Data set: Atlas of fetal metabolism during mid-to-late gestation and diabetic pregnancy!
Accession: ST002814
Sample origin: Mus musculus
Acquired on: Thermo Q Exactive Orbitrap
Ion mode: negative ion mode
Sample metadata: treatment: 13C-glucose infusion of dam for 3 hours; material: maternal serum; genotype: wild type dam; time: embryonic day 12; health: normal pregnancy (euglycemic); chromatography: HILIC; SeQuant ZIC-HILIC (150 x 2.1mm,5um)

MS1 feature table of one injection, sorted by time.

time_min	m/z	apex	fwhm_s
0.44	165.9972	2.1e4	34
0.50	166.0639	1.3e4	14
0.56	167.0518	2.1e4	24
0.61	183.0299	7.3e4	31
0.61	166.0310	2.3e4	24
0.67	169.0850	1.5e4	17
0.90	167.0520	2.2e4	24
0.90	94.9697	1.3e4	27
0.95	182.9935	3.3e4	20
1.07	183.0292	9.6e4	14
1.07	79.9553	3.2e4	20
1.07	166.1105	2.7e4	48
1.07	184.9849	2.6e4	20
1.07	166.0468	1.4e4	20
1.12	182.9341	1.1e5	61
1.12	182.9973	2.8e4	38
1.12	169.0854	1.6e4	31
1.12	411.0876	1.1e4	38
1.24	166.0773	2.4e4	17
1.35	569.2614	3.2e5	12
1.45	326.1456	3.8e5	25
1.45	311.1404	2.4e5	12
1.50	77.5891	4.8e5	17
1.50	77.4764	3.7e5	23
1.50	325.3100	3.7e5	25
1.50	339.3246	3.3e5	14
1.50	428.2058	3.2e5	20
1.50	283.2832	2.9e5	17
1.50	353.3408	2.5e5	20
1.50	121.5716	2.1e5	20
1.54	309.1716	4.4e5	25
1.54	309.2781	4.2e5	20
1.54	279.1051	4.1e5	19
1.54	297.2784	3.4e5	25
1.54	70.8157	3.3e5	22
1.54	355.2615	2.5e5	28
1.54	281.1198	2.5e5	22
1.54	136.8211	2.0e5	14
1.54	72.5898	1.7e5	23
1.59	371.1116	4.6e5	14
1.59	307.2630	4.4e5	25
1.59	249.1845	4.3e5	14
1.59	227.1554	4.0e5	11
1.59	547.4129	3.7e5	16
1.59	547.6238	3.6e5	14
1.59	295.2259	3.6e5	19
1.59	299.2577	3.3e5	19
1.59	681.2933	2.6e5	25
1.59	278.3120	1.6e5	22
1.63	403.1870	4.7e5	14
1.63	239.2000	4.4e5	19
1.63	281.2966	4.4e5	22
1.63	270.2064	3.9e5	22
1.63	195.1375	3.6e5	14
1.63	249.1484	2.4e5	31
1.63	293.1765	2.3e5	20
1.63	139.1110	2.0e5	30
1.68	182.1533	4.6e5	19
1.68	780.5299	4.5e5	16
1.68	227.2186	4.5e5	25
1.68	341.2787	4.4e5	25
1.68	183.1373	4.3e5	11
1.68	357.2377	4.0e5	30
1.68	501.2764	3.9e5	31
1.68	209.1169	3.6e5	16
1.68	323.2324	3.5e5	19
1.68	412.1745	3.3e5	16
1.68	251.1276	3.1e5	22
1.68	248.0788	2.9e5	22
1.68	280.2973	2.8e5	39
1.68	251.1388	2.8e5	16
1.68	362.1705	2.8e5	17
1.68	154.1220	2.7e5	19
1.68	313.1630	2.5e5	36
1.72	290.2112	4.5e5	22
1.72	255.3360	4.4e5	19
1.72	187.1322	4.3e5	11
1.72	210.1486	4.2e5	22
1.72	348.2292	4.2e5	14
1.72	429.1925	4.1e5	14
1.72	296.3115	3.9e5	17
1.72	296.1232	3.7e5	16
1.72	619.2854	3.5e5	22
1.72	355.2221	3.3e5	19
1.72	227.2880	3.3e5	25
1.72	429.1535	3.0e5	17
1.72	212.1276	2.7e5	25
1.72	315.2165	2.7e5	17
1.72	156.1140	2.5e5	14
1.77	330.2633	4.6e5	14
1.77	226.1432	4.2e5	27
1.77	185.1166	4.0e5	19
1.77	339.2637	3.6e5	16
1.77	476.2759	3.4e5	19
1.77	313.2369	3.3e5	22
1.77	357.1693	3.1e5	11
1.77	578.3062	2.8e5	19
1.77	311.2214	2.5e5	19
1.77	215.1385	2.5e5	11
1.77	274.2162	2.3e5	14
